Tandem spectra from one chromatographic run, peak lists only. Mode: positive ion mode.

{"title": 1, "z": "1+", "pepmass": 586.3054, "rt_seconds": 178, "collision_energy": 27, "masses": [86.0959, 146.9808, 313.2714, 459.2450, 518.3180], "heights": [8, 40, 21, 100, 76]}

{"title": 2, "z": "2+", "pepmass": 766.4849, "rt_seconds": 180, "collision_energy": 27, "masses": [86.0960, 146.9808, 313.2715, 459.2451, 460.2486, 518.3181, 519.3217], "heights": [7, 26, 11, 70, 13, 100, 22]}

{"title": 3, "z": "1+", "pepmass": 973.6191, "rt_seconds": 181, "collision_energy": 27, "masses": [184.0721, 496.3363], "heights": [100, 15]}

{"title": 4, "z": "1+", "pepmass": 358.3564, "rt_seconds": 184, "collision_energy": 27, "masses": [88.0753, 89.0784, 106.0858, 340.3460, 358.3561], "heights": [1, 1, 1, 3, 100]}

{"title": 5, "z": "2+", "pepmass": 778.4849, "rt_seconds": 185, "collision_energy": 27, "masses": [86.0959, 104.1063, 146.9808, 173.5022, 313.2719, 337.2709, 459.2451, 460.2502, 483.2450, 484.2485, 518.3181, 519.3214, 542.3181, 543.3206], "heights": [10, 19, 41, 9, 11, 4, 68, 12, 36, 6, 100, 23, 41, 7]}

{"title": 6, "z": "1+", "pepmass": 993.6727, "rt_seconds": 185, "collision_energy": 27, "masses": [86.0957, 146.9808, 184.0720, 185.0756, 186.0766, 459.2448, 496.3373, 497.3395, 498.3401, 518.3178], "heights": [4, 7, 100, 18, 6, 15, 5, 9, 7, 18]}

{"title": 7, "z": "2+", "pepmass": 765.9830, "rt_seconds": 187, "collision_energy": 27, "masses": [86.0956, 146.9807, 173.5029, 313.2709, 459.2449, 460.2486, 518.3182, 519.3217], "heights": [9, 30, 22, 13, 83, 7, 100, 12]}

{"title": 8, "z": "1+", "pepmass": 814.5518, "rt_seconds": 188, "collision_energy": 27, "masses": [86.0959, 146.9808, 313.2713, 459.2450, 518.3181], "heights": [8, 36, 17, 100, 97]}

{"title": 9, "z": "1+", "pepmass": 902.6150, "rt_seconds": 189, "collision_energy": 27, "masses": [86.0960, 146.9807, 313.2719, 459.2450, 518.3180], "heights": [8, 36, 16, 93, 100]}

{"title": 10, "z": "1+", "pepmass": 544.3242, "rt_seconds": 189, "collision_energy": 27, "masses": [86.0960, 146.9808, 339.2869, 361.2689, 485.2604], "heights": [16, 100, 51, 6, 95]}

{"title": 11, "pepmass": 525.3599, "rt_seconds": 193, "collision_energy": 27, "masses": [184.0722, 185.0757, 186.0765, 187.0798], "heights": [100, 55, 65, 14]}

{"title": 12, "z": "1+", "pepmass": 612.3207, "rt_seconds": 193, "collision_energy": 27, "masses": [86.0960, 146.9808, 339.2869, 485.2604, 544.3336], "heights": [10, 51, 22, 100, 72]}

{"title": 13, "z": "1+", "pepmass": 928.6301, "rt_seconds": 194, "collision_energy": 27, "masses": [86.0960, 146.9808, 339.2870, 485.2605, 544.3336], "heights": [7, 38, 18, 100, 84]}

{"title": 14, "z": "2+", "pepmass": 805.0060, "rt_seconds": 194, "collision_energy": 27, "masses": [86.0960, 146.9808, 339.2869, 485.2604, 486.2636, 544.3335, 545.3372], "heights": [8, 26, 9, 73, 7, 100, 13]}

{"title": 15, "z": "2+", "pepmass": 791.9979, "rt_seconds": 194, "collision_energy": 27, "masses": [86.0960, 104.1064, 146.9808, 173.5020, 339.2870, 407.2855, 459.2449, 485.2605, 486.2641, 518.3182, 519.3228, 544.3335, 545.3369], "heights": [11, 23, 35, 22, 9, 22, 31, 80, 7, 42, 6, 100, 12]}

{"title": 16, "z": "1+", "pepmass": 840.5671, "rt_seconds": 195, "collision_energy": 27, "masses": [86.0960, 104.1061, 146.9809, 339.2865, 485.2603, 486.2641, 544.3335, 545.3361], "heights": [10, 5, 44, 22, 100, 12, 77, 12]}

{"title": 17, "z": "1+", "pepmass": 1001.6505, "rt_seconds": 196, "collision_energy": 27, "masses": [184.0721, 522.3519], "heights": [100, 14]}

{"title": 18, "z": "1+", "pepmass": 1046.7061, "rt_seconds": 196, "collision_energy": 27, "masses": [184.0721, 185.0756, 186.0763, 523.3551, 524.3579], "heights": [100, 24, 13, 8, 7]}

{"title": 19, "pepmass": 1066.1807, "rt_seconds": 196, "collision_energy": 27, "masses": [86.0960, 146.9809, 339.2870, 485.2607, 486.2640, 544.3337, 545.3373], "heights": [10, 36, 14, 99, 10, 100, 12]}

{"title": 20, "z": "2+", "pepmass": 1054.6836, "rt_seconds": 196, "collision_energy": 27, "masses": [86.0959, 104.1063, 146.9807, 173.4998, 184.0720, 198.0875, 339.2866, 485.2603, 486.2644, 504.3412, 522.3521, 523.3559, 544.3335, 545.3364, 794.0084, 1043.6951, 1054.6810], "heights": [7, 15, 10, 9, 100, 8, 6, 37, 7, 5, 45, 5, 88, 14, 7, 6, 10]}

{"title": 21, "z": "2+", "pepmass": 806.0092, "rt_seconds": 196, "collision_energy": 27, "masses": [86.0960, 146.9808, 173.5023, 339.2869, 340.2904, 485.2604, 486.2638, 487.2672, 544.3336, 545.3369, 546.3397], "heights": [9, 41, 7, 14, 5, 84, 44, 6, 100, 64, 9]}

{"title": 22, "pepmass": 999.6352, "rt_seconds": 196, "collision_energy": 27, "masses": [184.0720, 522.3518], "heights": [100, 12]}

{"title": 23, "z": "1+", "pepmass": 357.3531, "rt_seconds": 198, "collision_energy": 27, "masses": [88.0752, 106.0857, 339.3426, 357.3530], "heights": [1, 1, 3, 100]}

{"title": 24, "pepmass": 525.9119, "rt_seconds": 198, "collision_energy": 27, "masses": [184.0722, 185.0757, 186.0765, 187.0798], "heights": [100, 56, 67, 16]}

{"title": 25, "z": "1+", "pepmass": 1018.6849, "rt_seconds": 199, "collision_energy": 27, "masses": [104.1064, 184.0721, 185.0756, 496.3363, 497.3398, 522.3518, 523.3552], "heights": [11, 100, 10, 13, 12, 6, 7]}

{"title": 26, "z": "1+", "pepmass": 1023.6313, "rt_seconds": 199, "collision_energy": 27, "masses": [86.0960, 146.9808, 184.0721, 339.2870, 485.2605, 544.3337], "heights": [7, 34, 11, 16, 100, 92]}

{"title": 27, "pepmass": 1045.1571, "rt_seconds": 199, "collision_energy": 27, "masses": [184.0723, 185.0755, 522.3526, 523.3558], "heights": [100, 11, 10, 10]}

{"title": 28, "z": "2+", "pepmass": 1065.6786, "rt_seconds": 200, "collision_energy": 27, "masses": [146.9808, 485.2604, 544.3336], "heights": [7, 43, 100]}

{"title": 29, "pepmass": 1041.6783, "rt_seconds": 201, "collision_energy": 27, "masses": [86.0960, 104.1064, 184.0720, 520.3362, 522.3518], "heights": [5, 15, 100, 11, 9]}

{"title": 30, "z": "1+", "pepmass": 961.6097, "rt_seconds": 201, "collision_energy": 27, "masses": [339.2868, 340.2902, 341.2931], "heights": [95, 100, 47]}

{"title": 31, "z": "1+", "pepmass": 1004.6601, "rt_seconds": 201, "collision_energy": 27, "masses": [184.0720, 185.0755, 186.0763, 522.3516, 523.3550, 524.3580, 525.3600], "heights": [100, 25, 13, 4, 6, 8, 4]}

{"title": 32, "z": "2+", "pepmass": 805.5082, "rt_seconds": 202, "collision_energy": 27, "masses": [86.0960, 146.9808, 173.4980, 339.2867, 485.2605, 486.2640, 544.3336, 545.3371], "heights": [6, 29, 5, 10, 77, 15, 100, 23]}

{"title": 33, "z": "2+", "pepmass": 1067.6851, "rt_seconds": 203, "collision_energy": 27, "masses": [86.0960, 146.9808, 173.4971, 485.2602, 486.2638, 487.2663, 544.3336, 545.3369, 546.3395, 1067.6847], "heights": [6, 15, 11, 41, 49, 23, 85, 100, 61, 7]}

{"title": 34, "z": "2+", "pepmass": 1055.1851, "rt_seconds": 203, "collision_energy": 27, "masses": [86.0960, 104.1064, 146.9810, 184.0720, 198.0875, 339.2870, 485.2608, 486.2646, 504.3422, 522.3519, 523.3553, 533.3377, 544.3334, 545.3381, 794.0104, 794.5096, 1055.1826], "heights": [8, 27, 8, 100, 12, 6, 39, 6, 6, 40, 7, 6, 84, 13, 9, 5, 9]}

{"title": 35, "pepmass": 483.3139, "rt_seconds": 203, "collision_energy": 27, "masses": [339.2868, 340.2903, 341.2932, 342.2959], "heights": [6, 66, 33, 100]}

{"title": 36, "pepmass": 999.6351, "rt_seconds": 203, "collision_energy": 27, "masses": [104.1063, 184.0720, 520.3360, 522.3516], "heights": [6, 100, 8, 11]}

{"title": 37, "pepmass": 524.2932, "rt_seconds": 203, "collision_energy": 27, "masses": [184.0723, 185.0755, 186.0764], "heights": [100, 40, 28]}

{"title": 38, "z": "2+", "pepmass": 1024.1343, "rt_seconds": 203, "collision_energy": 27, "masses": [146.9808, 184.0721, 485.2605, 544.3336, 545.3370], "heights": [8, 8, 42, 100, 11]}

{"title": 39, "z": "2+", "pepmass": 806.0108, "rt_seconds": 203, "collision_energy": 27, "masses": [86.0959, 146.9808, 339.2868, 340.2899, 485.2604, 486.2636, 487.2654, 544.3335, 545.3367, 546.3398], "heights": [11, 40, 12, 5, 84, 40, 5, 100, 63, 11]}

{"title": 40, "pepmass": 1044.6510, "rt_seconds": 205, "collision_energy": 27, "masses": [184.0721, 185.0755, 522.3520, 523.3555], "heights": [100, 10, 9, 9]}

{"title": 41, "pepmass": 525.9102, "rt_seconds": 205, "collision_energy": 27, "masses": [184.0721, 185.0756, 186.0764, 187.0798], "heights": [100, 54, 65, 15]}

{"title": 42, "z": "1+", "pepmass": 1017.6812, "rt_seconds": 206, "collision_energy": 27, "masses": [104.1064, 184.0720, 478.3261, 496.3362, 522.3516], "heights": [11, 100, 4, 21, 11]}

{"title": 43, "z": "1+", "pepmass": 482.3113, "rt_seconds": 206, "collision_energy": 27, "masses": [339.2870, 340.2904, 341.2932], "heights": [27, 20, 100]}

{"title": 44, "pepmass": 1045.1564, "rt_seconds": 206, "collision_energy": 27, "masses": [184.0721, 185.0754, 522.3519, 523.3553], "heights": [100, 11, 10, 10]}

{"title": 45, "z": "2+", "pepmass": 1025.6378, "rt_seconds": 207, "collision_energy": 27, "masses": [86.0956, 146.9808, 173.4960, 173.5056, 184.0720, 185.0754, 485.2603, 486.2636, 487.2669, 524.2690, 544.3335, 545.3369, 546.3396], "heights": [6, 18, 8, 6, 32, 5, 39, 46, 26, 10, 78, 100, 66]}

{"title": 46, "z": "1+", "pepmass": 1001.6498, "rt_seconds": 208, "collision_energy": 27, "masses": [184.0721, 522.3518], "heights": [100, 15]}

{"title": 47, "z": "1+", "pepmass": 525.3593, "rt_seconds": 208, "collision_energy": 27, "masses": [184.0721, 185.0756, 186.0764, 187.0797], "heights": [100, 52, 63, 13]}

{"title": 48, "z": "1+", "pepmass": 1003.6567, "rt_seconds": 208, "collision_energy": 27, "masses": [184.0720, 185.0755, 186.0762, 522.3516, 523.3555, 524.2687, 524.3578], "heights": [100, 19, 6, 4, 8, 12, 6]}

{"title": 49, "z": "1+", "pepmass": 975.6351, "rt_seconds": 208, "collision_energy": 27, "masses": [104.1063, 184.0720, 478.3261, 496.3359, 522.3506], "heights": [15, 100, 8, 36, 5]}

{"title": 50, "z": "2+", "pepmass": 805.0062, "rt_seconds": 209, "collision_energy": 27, "masses": [86.0960, 146.9807, 339.2869, 485.2604, 486.2636, 544.3334, 545.3369], "heights": [7, 28, 9, 72, 5, 100, 13]}

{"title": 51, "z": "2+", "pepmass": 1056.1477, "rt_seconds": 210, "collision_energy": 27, "masses": [86.0959, 104.1064, 146.9807, 184.0720, 339.2868, 485.2603, 486.2639, 544.3334, 545.3372, 546.3397], "heights": [6, 9, 18, 14, 8, 57, 12, 100, 22, 5]}

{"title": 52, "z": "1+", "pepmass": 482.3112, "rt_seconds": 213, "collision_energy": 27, "masses": [310.3091, 339.2870, 340.2904, 341.2932], "heights": [6, 26, 22, 100]}

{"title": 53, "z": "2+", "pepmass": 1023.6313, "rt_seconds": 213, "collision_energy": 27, "masses": [104.1064, 146.9807, 184.0721, 485.2602, 544.3334], "heights": [10, 6, 4, 43, 100]}

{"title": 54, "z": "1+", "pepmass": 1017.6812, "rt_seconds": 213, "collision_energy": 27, "masses": [104.1064, 184.0720, 496.3362, 522.3516], "heights": [14, 100, 19, 19]}

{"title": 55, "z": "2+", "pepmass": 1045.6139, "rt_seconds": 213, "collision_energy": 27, "masses": [86.0960, 104.1064, 146.9807, 184.0720, 185.0755, 186.0764, 485.2606, 486.2636, 504.3410, 505.3451, 522.3517, 523.3551, 524.3577, 544.3336, 545.3369], "heights": [4, 21, 5, 100, 15, 5, 32, 4, 5, 5, 32, 42, 25, 56, 10]}

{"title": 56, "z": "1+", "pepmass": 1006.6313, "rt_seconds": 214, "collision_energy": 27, "masses": [104.1064, 184.0721, 504.3413, 522.3519], "heights": [13, 100, 7, 23]}

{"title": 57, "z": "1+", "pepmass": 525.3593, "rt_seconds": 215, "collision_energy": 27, "masses": [86.0960, 104.1064, 105.1097, 184.0721, 185.0756, 186.0764, 187.0798, 340.2904, 507.3503, 525.3605], "heights": [4, 27, 12, 100, 55, 61, 14, 4, 12, 19]}

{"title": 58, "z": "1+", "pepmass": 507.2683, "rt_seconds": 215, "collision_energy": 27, "masses": [359.1807, 507.2682], "heights": [1, 100]}

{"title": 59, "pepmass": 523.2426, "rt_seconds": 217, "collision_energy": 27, "masses": [104.1065, 105.1098, 184.0723, 185.0754, 505.3452], "heights": [25, 6, 100, 24, 8]}

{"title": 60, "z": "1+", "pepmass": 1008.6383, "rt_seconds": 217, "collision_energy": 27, "masses": [104.1064, 105.1096, 184.0720, 185.0755, 186.0764, 504.3409, 505.3450, 522.3517, 523.2423, 523.3552, 524.2417, 524.3577], "heights": [27, 5, 100, 16, 5, 4, 5, 14, 6, 19, 6, 12]}

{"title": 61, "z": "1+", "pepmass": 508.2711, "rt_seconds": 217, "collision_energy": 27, "masses": [104.1065, 184.0720, 508.2714], "heights": [1, 3, 100]}

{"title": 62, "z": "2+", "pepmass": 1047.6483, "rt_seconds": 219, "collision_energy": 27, "masses": [86.0959, 104.1064, 146.9809, 173.4980, 184.0718, 485.2605, 486.2644, 544.3336, 545.3368, 546.3389], "heights": [5, 40, 8, 7, 5, 53, 12, 100, 24, 5]}

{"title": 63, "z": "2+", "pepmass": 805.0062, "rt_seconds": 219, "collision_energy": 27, "masses": [86.0959, 104.1064, 146.9809, 339.2872, 485.2604, 486.2640, 544.3336, 545.3374], "heights": [6, 45, 16, 5, 84, 7, 100, 11]}

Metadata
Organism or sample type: Helicoverpa armigera
MS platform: Thermo Fusion Tribrid Orbitrap
Sample: time: late response (48 h); medium: artificial diet; method: positive mode; treatment: artificial diet with rCanPI-7 protease inhibitor; material: whole larvae; sample source: Late
Project: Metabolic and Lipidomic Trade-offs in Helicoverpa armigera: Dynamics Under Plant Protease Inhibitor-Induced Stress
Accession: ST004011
